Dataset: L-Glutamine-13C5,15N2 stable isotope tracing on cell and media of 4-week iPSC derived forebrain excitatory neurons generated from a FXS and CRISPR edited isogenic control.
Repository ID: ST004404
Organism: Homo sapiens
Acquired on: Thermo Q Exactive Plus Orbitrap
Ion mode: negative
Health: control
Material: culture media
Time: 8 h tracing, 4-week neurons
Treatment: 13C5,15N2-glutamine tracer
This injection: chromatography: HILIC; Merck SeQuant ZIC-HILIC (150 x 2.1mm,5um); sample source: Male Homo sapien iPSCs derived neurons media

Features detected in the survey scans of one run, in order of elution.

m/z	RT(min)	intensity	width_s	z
271.132	14.35	1.7e5	14	-
295.107	14.35	1.7e5	4	-
284.127	14.35	1.7e5	10	-
225.053	14.35	1.6e5	7	-
311.127	14.35	1.6e5	4	-
286.106	14.35	1.6e5	14	-
242.080	14.35	1.6e5	4	-
265.121	14.35	1.6e5	7	-
276.100	14.35	1.6e5	7	-
291.112	14.35	1.6e5	4	-
293.116	14.35	1.6e5	4	1
296.091	14.35	1.6e5	6	-
295.095	14.35	1.6e5	9	-
307.107	14.35	1.6e5	4	-
263.105	14.35	1.6e5	4	-
266.105	14.35	1.6e5	4	-
300.122	14.35	1.5e5	7	-
276.110	14.35	1.5e5	7	-
272.079	14.35	1.5e5	7	-
292.096	14.35	1.5e5	4	1
320.127	14.35	1.5e5	4	-
297.122	14.35	1.5e5	4	-
303.121	14.35	1.5e5	4	-
224.068	14.35	1.5e5	4	-
229.073	14.36	3.7e5	18	-
285.111	14.36	3.4e5	9	-
251.105	14.36	3.2e5	19	-
294.111	14.36	3.0e5	13	-
244.120	14.36	2.1e5	25	-
264.101	14.36	2.0e5	22	1
246.063	14.36	1.6e5	16	-
200.057	14.38	1.1e6	23	-
89.013	14.38	1.0e6	29	-
196.062	14.38	9.7e5	23	-
183.067	14.38	9.5e5	23	-
156.056	14.38	9.1e5	23	-
161.082	14.38	8.5e5	43	-
155.035	14.38	8.4e5	23	-
217.073	14.38	8.1e5	23	-
212.094	14.38	8.1e5	23	-
143.035	14.38	7.6e5	23	-
191.093	14.38	6.9e5	36	-
219.088	14.38	6.8e5	23	-
158.071	14.38	6.7e5	37	-
212.057	14.38	6.6e5	23	-
162.078	14.38	6.1e5	43	-
146.046	14.38	5.3e5	23	-
188.093	14.38	4.5e5	36	-
174.030	14.38	4.4e5	23	-
108.044	14.38	4.4e5	37	-
186.067	14.38	4.3e5	23	-
218.104	14.38	4.3e5	23	-
207.052	14.38	4.0e5	20	-
215.057	14.38	4.0e5	36	-
187.073	14.38	3.8e5	23	-
211.062	14.38	2.7e5	23	-
106.016	14.38	2.3e5	23	-
287.127	14.38	1.9e5	17	-
310.106	14.38	1.9e5	13	-
249.099	14.38	1.6e5	7	-
233.079	14.38	1.4e5	6	-
239.105	14.40	5.9e5	13	-
117.045	14.40	5.9e5	36	-
220.084	14.40	5.5e5	13	-
234.100	14.40	4.5e5	7	-
223.074	14.40	4.3e5	13	-
271.095	14.40	4.2e5	13	-
227.105	14.40	4.0e5	13	-
176.065	14.40	3.7e5	36	-
215.068	14.40	3.6e5	36	-
273.111	14.40	3.5e5	20	-
202.062	14.40	3.2e5	22	-
106.036	14.40	2.9e5	17	-
233.068	14.40	2.7e5	19	-
170.072	14.40	2.7e5	36	-
190.081	14.40	2.6e5	20	-
262.095	14.40	2.5e5	13	-
301.106	14.40	2.5e5	6	-
247.095	14.40	2.2e5	16	-
245.116	14.40	2.1e5	13	-
173.065	14.40	2.1e5	6	-
235.074	14.40	2.1e5	9	-
228.053	14.40	2.0e5	17	-
253.121	14.40	2.0e5	7	-
236.079	14.40	2.0e5	8	-
251.069	14.40	1.9e5	7	-
254.116	14.40	1.9e5	4	-
234.063	14.40	1.9e5	10	-
272.116	14.40	1.8e5	20	-
175.098	14.40	1.8e5	17	-
229.109	14.40	1.7e5	7	-
73.028	14.40	1.7e5	6	-
74.992	14.40	1.6e5	6	-
231.052	14.40	1.5e5	9	-
286.095	14.40	1.5e5	4	-
287.090	14.40	1.4e5	13	-
309.111	14.40	1.4e5	6	-
73.016	14.47	6.4e5	14	-
209.068	14.47	2.9e5	36	-
134.054	14.47	2.6e5	29	-
